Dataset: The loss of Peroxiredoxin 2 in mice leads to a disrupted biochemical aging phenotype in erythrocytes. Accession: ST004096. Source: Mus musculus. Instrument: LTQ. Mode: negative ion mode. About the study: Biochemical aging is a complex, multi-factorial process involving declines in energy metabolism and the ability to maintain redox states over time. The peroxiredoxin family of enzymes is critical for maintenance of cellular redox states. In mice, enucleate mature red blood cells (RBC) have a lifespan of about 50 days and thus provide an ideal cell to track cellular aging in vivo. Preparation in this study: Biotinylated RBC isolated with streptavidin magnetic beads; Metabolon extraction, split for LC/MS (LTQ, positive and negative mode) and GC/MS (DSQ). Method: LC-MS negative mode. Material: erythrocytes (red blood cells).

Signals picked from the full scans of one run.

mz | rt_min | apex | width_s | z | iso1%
480.8 | 4.50 | 2.1e3 | 3 | - | -
473.2 | 4.50 | 1.8e3 | 3 | - | -
446.7 | 4.50 | 1.7e3 | 3 | - | -
431.6 | 4.50 | 1.6e3 | 4 | - | -
484.5 | 4.51 | 3.3e3 | 2 | - | -
521.7 | 4.51 | 2.6e3 | 2 | - | -
524.6 | 4.51 | 2.6e3 | 3 | - | -
343.4 | 4.51 | 2.4e3 | 6 | - | -
352.8 | 4.51 | 2.0e3 | 4 | - | -
374.1 | 4.51 | 1.8e3 | 7 | - | -
477.7 | 4.51 | 1.7e3 | 11 | - | -
293.1 | 4.51 | 7.8e3 | 2 | - | -
250.3 | 4.51 | 4.3e3 | 7 | - | -
286.5 | 4.51 | 3.6e3 | 5 | - | -
348.8 | 4.51 | 1.8e3 | 8 | - | -
427.7 | 4.51 | 1.6e3 | 6 | - | -
286.9 | 4.52 | 3.2e3 | 4 | - | -
346.5 | 4.52 | 2.7e3 | 2 | - | -
460.8 | 4.52 | 2.6e3 | 2 | - | -
392.7 | 4.52 | 2.6e3 | 8 | - | -
365.1 | 4.52 | 2.0e3 | 4 | - | -
342.4 | 4.52 | 1.9e3 | 8 | - | -
411.0 | 4.52 | 1.6e3 | 12 | - | -
616.6 | 4.52 | 1.6e3 | 2 | - | -
545.7 | 4.52 | 1.6e3 | 4 | - | -
457.1 | 4.53 | 1.1e4 | 2 | - | -
546.2 | 4.53 | 2.6e3 | 4 | 1 | 40
377.0 | 4.53 | 2.0e3 | 3 | - | -
578.1 | 4.53 | 2.0e3 | 4 | - | -
382.5 | 4.53 | 1.9e3 | 3 | - | -
485.3 | 4.53 | 1.5e3 | 4 | - | -
250.8 | 4.54 | 9.4e3 | 30 | - | -
329.6 | 4.54 | 3.9e3 | 4 | - | -
272.5 | 4.54 | 3.6e3 | 5 | - | -
310.5 | 4.54 | 2.8e3 | 9 | - | -
378.6 | 4.54 | 2.6e3 | 8 | - | -
646.3 | 4.54 | 1.9e3 | 2 | - | -
481.9 | 4.54 | 1.8e3 | 3 | - | -
361.0 | 4.54 | 1.8e3 | 6 | - | -
388.9 | 4.54 | 1.7e3 | 4 | - | -
450.4 | 4.54 | 1.7e3 | 5 | - | -
311.3 | 4.54 | 1.1e4 | 3 | - | -
524.0 | 4.54 | 3.2e3 | 4 | - | -
414.0 | 4.54 | 2.4e3 | 4 | - | -
404.2 | 4.54 | 2.1e3 | 4 | - | -
290.4 | 4.54 | 1.9e3 | 3 | - | -
415.2 | 4.54 | 1.8e3 | 3 | - | -
657.4 | 4.54 | 1.7e3 | 5 | - | -
541.5 | 4.54 | 1.5e3 | 8 | - | -
500.3 | 4.54 | 1.5e3 | 4 | - | -
160.1 | 4.55 | 3.2e3 | 4 | - | -
302.5 | 4.55 | 2.7e3 | 4 | - | -
493.8 | 4.55 | 2.2e3 | 6 | - | -
454.7 | 4.55 | 2.1e3 | 6 | - | -
351.7 | 4.55 | 1.8e3 | 4 | - | -
379.7 | 4.55 | 1.6e3 | 4 | - | -
408.5 | 4.55 | 1.6e3 | 7 | - | -
174.3 | 4.56 | 1.3e4 | 3 | - | -
301.0 | 4.56 | 6.0e3 | 19 | - | -
326.3 | 4.56 | 4.1e3 | 3 | - | -
376.2 | 4.56 | 2.1e3 | 4 | - | -
512.0 | 4.56 | 1.9e3 | 3 | - | -
358.7 | 4.56 | 1.8e3 | 7 | - | -
522.6 | 4.56 | 1.7e3 | 11 | - | -
421.6 | 4.56 | 1.7e3 | 7 | - | -
322.0 | 4.56 | 1.6e3 | 4 | - | -
400.3 | 4.57 | 4.1e3 | 2 | - | -
468.9 | 4.57 | 2.6e3 | 8 | - | -
384.8 | 4.57 | 2.0e3 | 8 | - | -
649.8 | 4.57 | 1.8e3 | 4 | - | -
144.3 | 4.57 | 8.3e3 | 14 | - | -
458.2 | 4.57 | 3.7e3 | 4 | - | -
594.1 | 4.57 | 2.4e3 | 4 | - | -
354.4 | 4.57 | 2.1e3 | 9 | - | -
395.9 | 4.57 | 1.9e3 | 3 | - | -
564.5 | 4.57 | 1.9e3 | 3 | - | -
491.8 | 4.57 | 1.8e3 | 3 | - | -
479.9 | 4.57 | 1.7e3 | 4 | - | -
566.1 | 4.57 | 1.5e3 | 4 | - | -
342.0 | 4.57 | 1.5e3 | 9 | - | -
704.6 | 4.58 | 3.1e3 | 2 | - | -
354.8 | 4.58 | 2.6e3 | 2 | - | -
453.2 | 4.58 | 1.9e3 | 9 | - | -
428.7 | 4.58 | 1.9e3 | 4 | - | -
492.9 | 4.58 | 1.7e3 | 2 | - | -
336.0 | 4.58 | 1.6e3 | 6 | - | -
446.5 | 4.58 | 1.6e3 | 3 | - | -
519.6 | 4.58 | 1.6e3 | 4 | - | -
328.3 | 4.59 | 3.8e3 | 8 | - | -
612.5 | 4.59 | 3.0e3 | 3 | - | -
407.5 | 4.59 | 2.9e3 | 4 | - | -
632.1 | 4.59 | 2.7e3 | 4 | - | -
462.2 | 4.59 | 2.5e3 | 5 | - | -
341.3 | 4.59 | 2.3e3 | 8 | - | -
476.3 | 4.59 | 1.9e3 | 4 | - | -
442.8 | 4.59 | 1.9e3 | 4 | - | -
363.1 | 4.59 | 1.9e3 | 4 | - | -
322.5 | 4.59 | 1.7e3 | 3 | - | -
513.7 | 4.59 | 1.7e3 | 3 | - | -
391.9 | 4.59 | 1.6e3 | 8 | - | -
439.5 | 4.59 | 1.6e3 | 6 | - | -
673.1 | 4.60 | 4.3e3 | 3 | 1 | 25
315.5 | 4.60 | 3.3e3 | 4 | - | -
313.4 | 4.60 | 2.8e3 | 4 | - | -
416.3 | 4.60 | 2.4e3 | 7 | - | -
458.8 | 4.60 | 1.8e3 | 2 | - | -
817.9 | 4.60 | 1.6e3 | 3 | - | -
434.3 | 4.60 | 2.8e3 | 2 | - | -
452.2 | 4.60 | 2.5e3 | 5 | - | -
406.6 | 4.60 | 1.9e3 | 9 | - | -
517.6 | 4.60 | 1.8e3 | 1 | - | -
610.0 | 4.60 | 1.7e3 | 3 | - | -
371.2 | 4.60 | 1.7e3 | 3 | - | -
466.0 | 4.60 | 1.6e3 | 7 | - | -
394.6 | 4.60 | 1.6e3 | 4 | - | -
320.6 | 4.61 | 4.2e3 | 14 | - | -
334.8 | 4.61 | 4.1e3 | 4 | - | -
418.6 | 4.61 | 4.1e3 | 9 | - | -
399.0 | 4.61 | 3.5e3 | 10 | - | -
262.2 | 4.61 | 2.4e3 | 2 | - | -
633.1 | 4.61 | 2.4e3 | 6 | - | -
339.9 | 4.61 | 2.1e3 | 2 | - | -
431.5 | 4.61 | 2.0e3 | 4 | - | -
418.1 | 4.62 | 5.1e3 | 10 | - | -
351.1 | 4.62 | 2.1e3 | 2 | - | -
858.6 | 4.62 | 1.9e3 | 2 | - | -
402.9 | 4.62 | 1.8e3 | 4 | - | -
567.4 | 4.62 | 1.7e3 | 3 | - | -
337.3 | 4.62 | 1.6e3 | 12 | - | -
387.5 | 4.62 | 1.6e3 | 4 | - | -
860.1 | 4.62 | 1.5e3 | 2 | - | -
345.1 | 4.63 | 2.8e3 | 4 | - | -
506.4 | 4.63 | 2.6e3 | 5 | - | -
385.2 | 4.63 | 2.6e3 | 3 | - | -
474.8 | 4.63 | 2.3e3 | 5 | - | -
367.7 | 4.63 | 2.0e3 | 9 | - | -
310.2 | 4.63 | 1.5e3 | 2 | - | -
338.8 | 4.63 | 4.5e3 | 3 | - | -
609.4 | 4.63 | 2.3e3 | 1 | - | -
323.1 | 4.63 | 2.2e3 | 5 | - | -
274.4 | 4.63 | 2.0e3 | 5 | - | -
410.0 | 4.63 | 1.6e3 | 4 | - | -
377.0 | 4.64 | 5.6e3 | 5 | - | -
230.0 | 4.64 | 4.8e3 | 14 | - | -
265.3 | 4.64 | 3.9e3 | 9 | - | -
264.3 | 4.64 | 3.4e3 | 6 | - | -
363.5 | 4.64 | 2.2e3 | 4 | - | -
395.4 | 4.64 | 1.8e3 | 4 | - | -
306.4 | 4.64 | 1.7e3 | 3 | - | -
602.5 | 4.64 | 1.5e3 | 2 | - | -
228.3 | 4.65 | 7.1e3 | 7 | - | -
315.0 | 4.65 | 5.4e3 | 6 | - | -
566.3 | 4.65 | 3.3e3 | 3 | - | -
388.5 | 4.65 | 2.2e3 | 4 | - | -
588.7 | 4.65 | 2.1e3 | 3 | - | -
586.4 | 4.65 | 1.7e3 | 3 | - | -
420.9 | 4.65 | 1.6e3 | 4 | - | -
433.3 | 4.65 | 1.6e3 | 6 | - | -
573.8 | 4.65 | 1.6e3 | 3 | - | -
372.7 | 4.66 | 6.0e3 | 15 | - | -
396.2 | 4.66 | 2.2e3 | 4 | - | -
446.2 | 4.66 | 2.0e3 | 4 | - | -
340.3 | 4.66 | 1.5e3 | 3 | - | -
501.8 | 4.66 | 1.5e3 | 4 | - | -
266.4 | 4.66 | 8.3e3 | 3 | - | -
581.5 | 4.66 | 2.1e3 | 4 | - | -
649.2 | 4.66 | 2.1e3 | 5 | 1 | 58
542.2 | 4.66 | 2.0e3 | 7 | - | -
403.6 | 4.66 | 1.6e3 | 7 | - | -
344.5 | 4.66 | 1.5e3 | 2 | - | -
327.0 | 4.67 | 6.6e3 | 13 | - | -
339.5 | 4.67 | 3.4e3 | 4 | - | -
484.6 | 4.67 | 3.0e3 | 3 | - | -
466.8 | 4.67 | 2.5e3 | 3 | - | -
355.4 | 4.67 | 2.4e3 | 3 | - | -
502.8 | 4.67 | 2.2e3 | 3 | - | -
377.9 | 4.67 | 2.1e3 | 3 | - | -
460.4 | 4.67 | 1.9e3 | 3 | - | -
586.9 | 4.67 | 1.8e3 | 4 | - | -
454.4 | 4.67 | 1.7e3 | 7 | - | -
491.5 | 4.67 | 1.7e3 | 7 | - | -
694.2 | 4.67 | 1.6e3 | 4 | - | -
288.8 | 4.68 | 9.0e3 | 2 | - | -
304.1 | 4.68 | 4.1e3 | 3 | - | -
445.1 | 4.68 | 2.0e3 | 7 | - | -
431.9 | 4.68 | 1.5e3 | 3 | - | -
309.3 | 4.68 | 3.5e3 | 20 | - | -
273.0 | 4.68 | 3.4e3 | 4 | - | -
332.8 | 4.68 | 2.9e3 | 7 | - | -
308.8 | 4.68 | 2.2e3 | 5 | - | -
478.3 | 4.68 | 2.0e3 | 4 | - | -
359.0 | 4.68 | 1.9e3 | 5 | - | -
462.7 | 4.68 | 1.8e3 | 4 | - | -
565.0 | 4.68 | 1.5e3 | 8 | - | -
592.3 | 4.68 | 1.5e3 | 3 | - | -
524.0 | 4.69 | 5.4e3 | 4 | - | -
426.5 | 4.69 | 1.9e3 | 3 | - | -
413.4 | 4.69 | 1.5e3 | 9 | - | -
419.2 | 4.69 | 1.5e3 | 4 | - | -
524.1 | 4.70 | 6.4e3 | 3 | - | -
